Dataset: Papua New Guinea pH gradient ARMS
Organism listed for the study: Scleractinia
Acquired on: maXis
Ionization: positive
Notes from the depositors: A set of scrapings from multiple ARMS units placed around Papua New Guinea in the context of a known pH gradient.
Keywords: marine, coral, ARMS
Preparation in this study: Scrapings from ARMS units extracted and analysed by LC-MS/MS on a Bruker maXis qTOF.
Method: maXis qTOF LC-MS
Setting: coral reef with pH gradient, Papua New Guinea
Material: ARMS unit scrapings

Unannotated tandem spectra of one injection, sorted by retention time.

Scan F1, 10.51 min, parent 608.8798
# large, > 25 %
336.9305; 226.9512; 200.9529
# medium, 5–25 %
158.9650; 265.9671; 268.9445; 337.9341; 404.9209; 405.9286; 403.9680

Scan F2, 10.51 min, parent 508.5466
# large, > 25 %
508.5465
# medium, 5–25 %
338.3738; 107.9644; 506.5939; 407.8173; 256.2619; 321.2611; 216.9340; 443.3362; 438.2427

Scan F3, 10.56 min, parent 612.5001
# large, > 25 %
226.9479; 609.4459; 379.2766; 578.8574; 336.9345; 159.9675; 202.9552; 610.5094; 408.8761; 164.1350

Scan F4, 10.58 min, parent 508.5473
# large, > 25 %
508.5421; 438.3357; 437.3348
# medium, 5–25 %
439.3455; 256.2560; 506.4138; 479.3737; 275.1928; 251.2091; 422.0583

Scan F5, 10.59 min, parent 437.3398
# large, > 25 %
437.3393
# medium, 5–25 %
394.3106; 406.2371; 172.0462; 377.3314; 323.1563; 223.1382; 235.2585; 153.0507; 324.1442

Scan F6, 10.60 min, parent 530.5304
# large, > 25 %
530.5288; 218.9189
# medium, 5–25 %
463.3532; 137.1295; 226.9492; 528.5476; 192.0312; 393.2220; 426.3398; 237.1089

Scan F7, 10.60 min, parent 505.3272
# large, > 25 %
437.3366; 438.3424
# medium, 5–25 %
439.3416; 210.1219; 439.3909; 331.2200; 107.0826; 269.0484; 446.3308; 236.0987

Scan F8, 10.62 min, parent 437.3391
# large, > 25 %
437.3340
# medium, 5–25 %
435.2280; 116.9932; 167.0277; 330.2528; 184.8919; 394.2932; 165.0889; 172.0444; 205.1147

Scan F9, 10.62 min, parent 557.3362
# large, > 25 %
209.1135; 557.3284
# medium, 5–25 %
180.1126; 225.0921; 445.1976; 293.2066; 210.1160; 129.9884; 216.9207; 200.9504

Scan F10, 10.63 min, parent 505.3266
# large, > 25 %
437.3376
# medium, 5–25 %
438.3347; 439.3442; 503.3904; 157.0973; 231.0642; 438.4225; 230.2451; 200.9574; 239.0552

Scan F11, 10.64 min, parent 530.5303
# large, > 25 %
530.5236; 158.9624; 226.9480
# medium, 5–25 %
353.9240; 490.4033; 287.1826; 129.9833; 262.1350; 168.0910; 288.1581

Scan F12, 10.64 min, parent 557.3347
# large, > 25 %
209.1116; 557.3345; 445.2064; 158.9634; 293.2083
# medium, 5–25 %
265.1792; 200.9525; 227.1181; 225.1066; 226.9459

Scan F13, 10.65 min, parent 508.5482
# large, > 25 %
508.5434
# medium, 5–25 %
284.1048; 151.0887; 371.1669; 438.3384; 339.1829; 390.2100; 506.8099; 257.2027; 492.5475

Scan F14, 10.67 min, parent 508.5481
# large, > 25 %
508.5477
# medium, 5–25 %
284.2917; 226.9499; 373.1197; 243.9319; 265.0986; 256.2911; 506.5717; 286.3169; 254.2782

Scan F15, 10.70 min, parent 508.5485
# large, > 25 %
508.5413
# medium, 5–25 %
298.9076; 200.9496; 423.3082; 175.0318; 492.5664; 278.2239; 445.3639; 243.9399; 395.2531

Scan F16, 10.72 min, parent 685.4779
# large, > 25 %
685.4722; 683.4861; 226.9493; 150.1265
# medium, 5–25 %
158.9589; 367.2204; 681.4934; 469.9297; 382.2375; 481.2357

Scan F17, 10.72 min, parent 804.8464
# large, > 25 %
226.9499; 362.9293; 430.9123; 498.8991; 158.9623; 634.8593; 566.8876
# medium, 5–25 %
702.8423; 294.9382; 265.9578

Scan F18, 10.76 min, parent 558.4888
# large, > 25 %
558.4902
# medium, 5–25 %
226.9542; 200.9535
# small, ≤ 5 %
216.9229; 233.0914; 491.3840; 517.3322; 273.1428; 158.9636; 242.9254

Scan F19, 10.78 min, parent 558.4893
# large, > 25 %
558.4880
# small, ≤ 5 %
226.9537; 343.2440; 200.9524; 158.9629; 216.9153; 218.9250; 228.9431; 555.4377; 399.2877

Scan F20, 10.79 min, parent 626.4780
# large, > 25 %
558.4886; 158.9608; 559.4901
# medium, 5–25 %
352.8925; 150.1289; 200.9490; 226.9565; 503.2893; 121.1040; 419.2687

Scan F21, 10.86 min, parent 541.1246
# large, > 25 %
541.1181; 502.4977; 158.9661; 226.9443; 200.9495
# medium, 5–25 %
147.1156; 135.0027; 161.1283; 203.0696; 243.0278

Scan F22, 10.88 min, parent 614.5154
# large, > 25 %
614.5123
# medium, 5–25 %
136.1101; 108.0564; 203.1695; 452.3577; 546.4778; 612.3972; 268.9103; 408.2075; 611.4027

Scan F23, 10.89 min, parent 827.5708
# large, > 25 %
226.9487; 430.9114; 420.8913
# medium, 5–25 %
352.8974; 393.3015; 362.9312; 421.9044; 380.9105; 158.9594; 472.9027

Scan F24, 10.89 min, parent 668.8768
# large, > 25 %
226.9505; 430.9131
# medium, 5–25 %
158.9593; 201.0954; 602.5330; 631.5204; 634.8854; 603.4908; 629.3716; 95.0105

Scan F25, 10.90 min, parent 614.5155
# large, > 25 %
614.5118
# medium, 5–25 %
158.9611; 149.0973; 149.9978; 150.1319; 237.1021; 110.1018; 477.4377; 547.1508; 549.4763

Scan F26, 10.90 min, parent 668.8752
# large, > 25 %
226.9516; 362.9225; 430.9186; 634.8754; 566.9124; 265.9684; 498.8985
# medium, 5–25 %
160.9622; 519.4756; 438.9018

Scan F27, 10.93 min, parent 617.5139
# large, > 25 %
617.5104; 615.5114; 193.1126; 158.9606; 226.9494
# medium, 5–25 %
150.1211; 203.1066; 447.3839; 587.3426; 225.1121

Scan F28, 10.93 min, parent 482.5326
# large, > 25 %
480.5114
# medium, 5–25 %
254.2835; 226.9425; 480.4543; 256.2589; 268.2964; 464.5143; 172.1090; 238.2549; 240.2664

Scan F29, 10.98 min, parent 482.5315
# large, > 25 %
465.5234; 480.5094; 254.2813; 464.5161; 230.2510; 258.2787; 424.2586; 219.0639; 372.2378; 426.1956

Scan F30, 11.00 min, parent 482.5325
# large, > 25 %
464.5056; 254.2819; 301.1420; 230.2526; 216.9223; 480.5270; 311.3428; 270.3176; 465.5189; 113.0547

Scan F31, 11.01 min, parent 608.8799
# large, > 25 %
336.9229; 200.9510; 265.9572; 226.9503
# medium, 5–25 %
270.9770; 336.2601; 310.2376; 197.9713; 334.9258; 310.7812

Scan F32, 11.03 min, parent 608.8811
# large, > 25 %
336.9260; 200.9480; 265.9614; 226.9491; 404.9164; 472.8976; 430.9146
# medium, 5–25 %
158.9709; 270.9730; 294.9297

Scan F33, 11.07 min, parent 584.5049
# large, > 25 %
584.4987
# medium, 5–25 %
226.9472; 134.9997; 582.8792; 106.9501; 172.1271; 311.0972; 244.9207; 265.9510; 379.9348

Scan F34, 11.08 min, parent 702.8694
# large, > 25 %
226.9493; 362.9259
# medium, 5–25 %
294.9389; 158.9627; 430.9077; 699.4834; 228.9504; 227.9536; 364.9255
# small, ≤ 5 %
700.4816

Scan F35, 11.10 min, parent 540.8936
# large, > 25 %
200.9514; 226.9515
# medium, 5–25 %
158.9634; 538.5971; 196.1286; 265.9599; 129.9861; 520.5196; 130.1018; 521.5963

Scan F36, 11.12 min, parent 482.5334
# large, > 25 %
482.5313
# medium, 5–25 %
254.2837; 464.5326; 255.2828; 439.3094; 248.2457; 286.3102; 330.8883; 458.9931; 425.2493

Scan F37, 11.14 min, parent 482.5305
# large, > 25 %
482.5322; 254.2851
# medium, 5–25 %
282.3121; 480.5553; 255.2865; 258.2800; 283.0053; 268.2862; 464.5146; 464.3939

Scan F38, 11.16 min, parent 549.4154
# large, > 25 %
549.4152; 121.1020; 439.3703; 293.1655; 129.9890; 349.2439
# medium, 5–25 %
299.2135; 321.2115; 120.0944; 91.0552

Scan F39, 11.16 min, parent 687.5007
# large, > 25 %
687.5027; 685.4330
# medium, 5–25 %
226.9501; 383.2560; 158.9641; 270.9837; 341.7529; 401.9413; 472.9106; 384.2738

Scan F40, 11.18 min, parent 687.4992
# large, > 25 %
687.5015
# medium, 5–25 %
361.2745; 685.4449; 226.9522; 549.4100; 684.6026; 401.9403; 228.9519; 384.2675; 383.2598

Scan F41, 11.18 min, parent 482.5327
# large, > 25 %
482.5284
# medium, 5–25 %
254.2790; 230.2516; 218.0863; 447.2688; 480.5482; 200.9551; 286.2981; 254.3017; 255.2812

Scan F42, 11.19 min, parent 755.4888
# large, > 25 %
687.4960; 226.9510; 688.5009; 158.9603; 362.9300; 294.9457; 752.5507; 713.3668; 753.6116
# medium, 5–25 %
653.6186

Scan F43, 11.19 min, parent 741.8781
# large, > 25 %
336.9301; 226.9490; 265.9646; 401.9421
# medium, 5–25 %
673.5943; 200.9546; 430.9195; 661.2935; 338.9469; 428.2404

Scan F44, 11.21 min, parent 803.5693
# large, > 25 %
226.9505; 803.5679; 362.9230; 430.9106; 566.8934; 158.9626
# medium, 5–25 %
227.9533; 216.9233; 226.9949; 801.6214

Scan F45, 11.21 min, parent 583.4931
# large, > 25 %
583.4908; 226.9493
# medium, 5–25 %
175.9478; 158.9618; 175.0330; 161.1329; 178.0555; 483.5185; 123.1171; 211.1438

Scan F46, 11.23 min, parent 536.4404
# large, > 25 %
264.2671; 145.1002; 133.1006; 119.0836; 226.9473; 197.1300; 123.1154; 183.1154; 121.0997; 105.0686

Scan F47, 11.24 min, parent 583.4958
# large, > 25 %
583.4891; 226.9476
# medium, 5–25 %
123.1155; 243.9391; 362.9209; 106.9520; 309.9922; 213.1052; 302.0026; 121.1050

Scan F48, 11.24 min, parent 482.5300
# large, > 25 %
482.5253; 158.9602
# medium, 5–25 %
464.5158; 258.2758; 254.2821; 258.3206; 255.2801; 466.5050; 200.9506; 232.9301

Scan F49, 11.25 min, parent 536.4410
# large, > 25 %
264.2694; 119.0867; 123.1191
# medium, 5–25 %
209.1366; 157.1008; 133.1040; 147.1169; 177.1609; 444.3851; 161.1317

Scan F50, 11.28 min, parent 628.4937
# large, > 25 %
560.5079; 561.5099
# medium, 5–25 %
226.9516; 562.5106; 158.9637; 541.5298; 563.5057; 591.3911; 362.9274; 200.9683

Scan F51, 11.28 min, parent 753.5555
# large, > 25 %
753.5596; 226.9515
# medium, 5–25 %
430.9190; 389.8626; 150.1289; 304.9932; 711.3964; 553.4509; 556.8506; 158.9656

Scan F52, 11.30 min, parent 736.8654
# large, > 25 %
226.9514; 362.9274; 430.9115; 158.9624
# medium, 5–25 %
702.8658; 634.8754; 461.8972; 447.9092; 431.9082; 701.2273

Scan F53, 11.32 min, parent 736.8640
# large, > 25 %
226.9503; 430.9104; 158.9602; 362.9233
# medium, 5–25 %
294.9377; 702.8697; 566.8900; 498.9097; 503.1967; 136.0030

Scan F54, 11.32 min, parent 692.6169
# large, > 25 %
692.6142; 226.9480
# medium, 5–25 %
158.9648; 216.9187; 560.4971; 491.3888; 430.9139; 420.8829; 218.9143; 627.3477

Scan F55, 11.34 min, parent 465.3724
# large, > 25 %
465.3673; 226.9492; 158.9564
# medium, 5–25 %
463.3198; 129.9902; 385.1750; 235.1351; 150.1242; 132.9819; 238.9899

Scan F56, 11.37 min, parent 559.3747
# large, > 25 %
491.3836; 492.3859; 226.9483
# medium, 5–25 %
216.9163; 207.0999; 158.9607; 293.1598; 283.2069; 211.1492; 540.5033

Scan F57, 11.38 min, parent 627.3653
# large, > 25 %
491.3837; 226.9507
# medium, 5–25 %
158.9602; 492.3880; 420.8774; 562.4356; 453.2675; 216.9211; 447.9233; 190.0990

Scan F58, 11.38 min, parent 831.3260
# large, > 25 %
226.9505; 627.3670; 491.3809; 352.8882; 362.9355; 559.3703; 488.8868; 628.3590; 216.9281
# medium, 5–25 %
227.9490

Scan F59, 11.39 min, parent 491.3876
# large, > 25 %
148.9294; 230.9385; 336.1225; 136.0542; 202.0078; 216.9185; 270.3119; 224.1340; 365.1548; 345.2471

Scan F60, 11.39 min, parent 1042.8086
# large, > 25 %
430.9143; 702.8689; 226.9503; 634.8784; 566.8920; 770.8516; 498.8968; 362.9267
# medium, 5–25 %
635.8884; 294.9364

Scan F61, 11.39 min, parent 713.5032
# large, > 25 %
713.5009; 226.9481
# medium, 5–25 %
200.9525; 294.9413; 627.4448; 158.9644; 443.9183; 266.9519; 711.5235; 190.8654

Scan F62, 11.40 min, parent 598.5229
# large, > 25 %
598.5166; 226.9488
# medium, 5–25 %
362.9275; 465.3680; 158.9637; 491.3805; 596.5964; 208.1294; 551.9269; 430.9072

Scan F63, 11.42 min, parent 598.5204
# large, > 25 %
598.5142; 226.9494
# medium, 5–25 %
158.9612; 430.9150; 228.9506; 384.8546; 493.4097; 161.1284; 294.9391; 547.3633

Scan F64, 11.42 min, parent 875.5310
# large, > 25 %
226.9507; 158.9605; 362.9201; 634.8719; 430.9117
# medium, 5–25 %
294.9364; 297.2356; 227.9538; 605.4566; 469.9340

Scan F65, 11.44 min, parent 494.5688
# large, > 25 %
494.5633
# medium, 5–25 %
158.9622; 226.9469; 271.1299
# small, ≤ 5 %
361.1943; 399.9845; 242.2835; 270.2981; 336.8189; 466.3935

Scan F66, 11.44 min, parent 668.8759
# large, > 25 %
226.9482; 362.9259; 158.9603; 294.9418; 430.9127
# medium, 5–25 %
598.5044; 666.5175; 634.8698; 214.1642; 227.9485

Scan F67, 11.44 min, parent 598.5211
# large, > 25 %
226.9478; 598.5143; 158.9629
# medium, 5–25 %
430.9080; 596.6292; 499.1236; 340.3528; 354.3360; 294.9348; 596.5889

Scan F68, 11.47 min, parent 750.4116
# large, > 25 %
709.3777; 710.3746; 711.3793
# medium, 5–25 %
712.3810; 226.9538; 713.3749; 611.5338; 747.6030; 443.3421; 596.8857

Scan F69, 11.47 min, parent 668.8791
# large, > 25 %
226.9477; 362.9225; 430.9105; 158.9609; 498.9015
# medium, 5–25 %
566.8886; 294.9329; 605.4529; 634.8598; 499.8923

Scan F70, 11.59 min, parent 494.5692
# large, > 25 %
494.5690
# medium, 5–25 %
158.9633; 466.4040; 105.0721; 232.1739; 96.0830; 133.0978; 157.1006; 492.3623; 173.1316

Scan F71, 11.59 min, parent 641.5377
# large, > 25 %
641.5390; 226.9535; 574.5154
# medium, 5–25 %
639.5229; 242.9246; 639.4836; 265.9763; 312.2247; 277.2192; 303.9125

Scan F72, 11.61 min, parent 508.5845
# large, > 25 %
508.5861
# medium, 5–25 %
226.9477; 158.9627; 285.1381; 371.1565; 256.3056; 203.1338; 209.9437; 252.8760; 211.0843

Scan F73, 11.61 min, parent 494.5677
# large, > 25 %
494.5689
# medium, 5–25 %
466.4069; 467.4174; 226.1394; 173.1370; 433.2558; 277.1395; 159.1150; 225.0782; 136.1109

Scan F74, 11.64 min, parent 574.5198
# large, > 25 %
574.5201; 158.9642
# medium, 5–25 %
226.9454; 197.9761; 175.1498; 160.1184; 228.9644; 207.0613; 129.9819; 218.9753

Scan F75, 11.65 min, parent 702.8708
# large, > 25 %
226.9513
# medium, 5–25 %
362.9277; 294.9386; 430.9170; 158.9620
# small, ≤ 5 %
228.9567; 326.1369; 129.9890; 162.0213; 363.1636

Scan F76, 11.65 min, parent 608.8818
# large, > 25 %
336.9323; 200.9533; 226.9521; 362.9252; 404.9210; 472.9147
# medium, 5–25 %
606.5340; 175.9567; 270.9752; 197.9720

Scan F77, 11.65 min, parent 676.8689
# large, > 25 %
336.9262; 404.9160; 226.9497; 472.9070; 265.9624; 200.9514; 430.9095; 362.9303
# medium, 5–25 %
227.0681; 674.6193

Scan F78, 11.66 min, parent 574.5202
# large, > 25 %
574.5197; 226.9510
# medium, 5–25 %
242.9306; 174.9339; 239.9526; 532.1282; 362.9360; 129.9867; 440.9911; 215.1197

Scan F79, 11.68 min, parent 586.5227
# large, > 25 %
586.5217; 226.9518
# medium, 5–25 %
129.9867; 158.9619; 282.2888; 200.9521; 227.9515; 116.0571; 406.9202; 381.0992

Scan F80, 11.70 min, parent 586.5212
# large, > 25 %
586.5215; 226.9514; 200.9520; 158.9658
# medium, 5–25 %
265.9786; 279.2009; 135.0044; 90.9792; 175.0577; 243.9439

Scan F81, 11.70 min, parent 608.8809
# large, > 25 %
200.9509; 226.9513; 158.9638; 336.9272; 266.9629; 129.9882
# medium, 5–25 %
265.9577; 606.5638; 403.1511; 200.0669

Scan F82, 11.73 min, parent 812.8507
# large, > 25 %
150.1276; 404.9159; 226.9510; 469.9197; 745.6044; 401.9389; 498.8984; 540.9081; 472.8994
# medium, 5–25 %
378.9097

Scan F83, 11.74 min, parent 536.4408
# large, > 25 %
445.3882; 173.1324; 197.1334; 177.1623; 159.1176; 209.1330; 444.3778; 121.1008; 203.1776; 105.0702

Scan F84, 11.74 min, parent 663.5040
# large, > 25 %
663.5026; 278.2946; 351.2334; 226.9536; 403.2002
# medium, 5–25 %
420.9054; 313.2670; 90.9757; 265.9588; 314.2650

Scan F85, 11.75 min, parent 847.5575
# large, > 25 %
779.5733; 780.5904; 226.9534; 158.9653
# medium, 5–25 %
362.9370; 379.9135; 801.5844; 781.5677; 498.9432; 651.8779

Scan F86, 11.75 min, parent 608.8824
# large, > 25 %
200.9512; 226.9525; 265.9646
# medium, 5–25 %
200.0657; 607.2618; 266.2789; 270.9924; 362.9295; 266.9711; 158.9649

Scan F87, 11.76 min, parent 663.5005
# large, > 25 %
663.4978
# medium, 5–25 %
226.9453; 158.9673; 351.2232; 352.2473; 278.2830; 265.9637; 498.8953; 420.3768; 159.9539

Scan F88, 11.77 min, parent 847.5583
# large, > 25 %
779.5688; 780.5714; 781.5639; 226.9510; 430.9134
# medium, 5–25 %
158.9647; 265.9589; 801.5283; 362.9471; 782.5822

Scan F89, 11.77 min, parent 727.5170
# large, > 25 %
727.5092
# medium, 5–25 %
663.4841; 226.9513; 362.9230; 218.9273; 524.2590; 523.2619; 230.9221; 252.9700; 217.1259

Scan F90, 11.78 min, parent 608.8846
# large, > 25 %
200.9510; 336.9281; 226.9470; 265.9649; 404.9207; 268.9696; 227.9509; 244.9201; 333.9404; 522.5788

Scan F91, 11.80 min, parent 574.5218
# large, > 25 %
226.9616; 362.9590; 208.9589; 473.9139; 309.3047; 174.9414; 176.0725; 294.9525; 301.2251; 90.9812

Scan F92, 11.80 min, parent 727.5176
# large, > 25 %
226.9617; 685.4641; 662.6272; 663.5411; 158.9733; 686.4587; 522.3004; 593.8945; 638.8894; 284.9957

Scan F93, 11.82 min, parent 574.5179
# large, > 25 %
226.9870; 200.9725; 127.1362; 171.1723; 521.6202; 571.5746; 158.9865; 321.2455; 133.0013; 193.1192

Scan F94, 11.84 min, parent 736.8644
# large, > 25 %
226.9910; 430.9979; 566.9985; 634.9900; 158.9911; 362.9907
# medium, 5–25 %
287.2109; 461.9627; 153.0847; 271.0258

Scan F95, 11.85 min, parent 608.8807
# large, > 25 %
336.9856; 226.9885; 200.9864
# medium, 5–25 %
267.0065; 266.0076; 404.9868; 498.9966; 269.0058; 472.9884; 362.9958

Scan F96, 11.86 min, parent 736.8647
# large, > 25 %
226.9720; 430.9610; 362.9621; 566.9488
# medium, 5–25 %
158.9807; 498.9550; 702.9348; 634.9361; 690.6031; 549.4004

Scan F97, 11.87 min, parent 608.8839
# large, > 25 %
200.9706; 226.9719; 605.4356; 158.9796
# medium, 5–25 %
130.0013; 362.9670; 198.9763; 264.3032; 336.9615; 539.4902

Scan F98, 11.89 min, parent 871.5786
# large, > 25 %
226.9554; 362.9271; 430.9180; 566.8958; 211.1313; 594.2962; 294.9415; 158.9668
# medium, 5–25 %
498.9207; 706.8893

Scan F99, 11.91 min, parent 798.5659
# large, > 25 %
136.1096
# medium, 5–25 %
226.9470; 137.1124; 662.5986; 362.9166; 158.9626; 121.0912; 498.8976; 686.4492; 136.0530

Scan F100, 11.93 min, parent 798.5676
# large, > 25 %
136.1109
# medium, 5–25 %
137.1115; 660.5865; 226.9501; 362.9233; 685.4360; 158.9620; 430.9118; 662.5931; 662.6501

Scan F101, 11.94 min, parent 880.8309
# large, > 25 %
217.1017; 226.9484; 430.9074; 362.9191; 265.9585
# medium, 5–25 %
605.8947; 877.5463; 498.8934; 838.8411; 568.9081

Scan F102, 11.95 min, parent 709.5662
# large, > 25 %
226.9469; 447.9047; 158.9601; 446.9057; 640.5020; 362.9364; 226.9959; 643.5766; 466.2323; 642.5482

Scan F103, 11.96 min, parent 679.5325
# large, > 25 %
226.9502; 200.9483; 158.9611; 336.9215; 677.4993; 677.6551; 270.9746; 612.5200
# medium, 5–25 %
107.9749; 281.1823

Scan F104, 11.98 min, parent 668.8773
# large, > 25 %
226.9470; 362.9220; 430.9088
# medium, 5–25 %
566.8882; 498.8893; 294.9331; 158.9605; 666.5054; 430.9610; 150.1277

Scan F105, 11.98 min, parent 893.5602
# large, > 25 %
539.2283; 226.9475; 615.2518; 294.9259; 362.9234; 540.2300; 265.9635; 430.9075; 158.9618; 583.2257

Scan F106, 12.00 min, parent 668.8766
# large, > 25 %
226.9453; 362.9195; 566.8849; 498.8950; 430.9062
# medium, 5–25 %
158.9626; 227.9555; 634.8693; 394.9856; 665.5075

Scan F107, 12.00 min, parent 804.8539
# large, > 25 %
226.9455
# medium, 5–25 %
566.8665; 430.9077; 431.9203; 634.8661; 770.8682; 362.9245; 498.8822; 295.9471; 530.0637

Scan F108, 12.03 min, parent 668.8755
# large, > 25 %
226.9496; 430.9110; 362.9242; 498.8902; 465.2150; 566.8920; 597.4851; 294.9392
# medium, 5–25 %
228.9477; 426.2611

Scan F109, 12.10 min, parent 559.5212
# large, > 25 %
559.5157; 226.9508
# medium, 5–25 %
158.9612; 216.9233; 502.8755; 229.2850; 135.0000; 165.0219
# small, ≤ 5 %
285.0083; 133.1036

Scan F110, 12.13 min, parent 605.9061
# large, > 25 %
200.9596; 226.9583; 129.9933; 265.9689; 158.9634; 301.2056
# medium, 5–25 %
336.9412; 438.1913; 197.9806; 268.9588

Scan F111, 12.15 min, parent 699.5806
# large, > 25 %
226.9747; 362.9636
# medium, 5–25 %
158.9794; 294.9701; 430.9587; 178.1862
# small, ≤ 5 %
498.9565; 563.4936; 631.5955; 469.9901

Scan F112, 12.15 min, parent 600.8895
# large, > 25 %
226.9741; 430.9588
# medium, 5–25 %
362.9632; 158.9799; 294.9716; 566.9522; 227.9837; 265.9887; 431.9670; 255.2336

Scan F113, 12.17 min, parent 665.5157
# large, > 25 %
226.9902; 430.9930; 158.9931; 362.9911; 616.5738; 363.9837; 498.9833; 145.0616; 325.1201; 339.3553

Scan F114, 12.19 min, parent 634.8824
# large, > 25 %
227.0079
# medium, 5–25 %
159.0035; 363.0197; 295.0144; 228.0077
# small, ≤ 5 %
431.0266; 229.0112; 160.0056; 290.1752; 596.0444

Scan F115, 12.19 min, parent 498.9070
# large, > 25 %
159.0033; 227.0090
# medium, 5–25 %
90.9980; 469.5386; 468.5338; 184.2194; 229.0033; 295.0270; 338.2590
# small, ≤ 5 %
479.4352

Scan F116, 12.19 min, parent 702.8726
# large, > 25 %
227.0078; 363.0179
# medium, 5–25 %
159.0031; 295.0113; 431.0247
# small, ≤ 5 %
364.0206; 228.0141; 499.0224; 639.6559; 229.0141

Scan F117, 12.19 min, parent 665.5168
# large, > 25 %
227.0065; 159.0011; 363.0193; 228.0165
# medium, 5–25 %
326.9805; 216.9755; 547.5735; 328.3136; 383.3421; 431.0586

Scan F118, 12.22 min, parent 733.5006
# large, > 25 %
227.0259; 665.7321; 363.0436; 431.0499; 295.0301; 666.7296
# medium, 5–25 %
216.9900; 499.0547; 627.0681; 227.0722
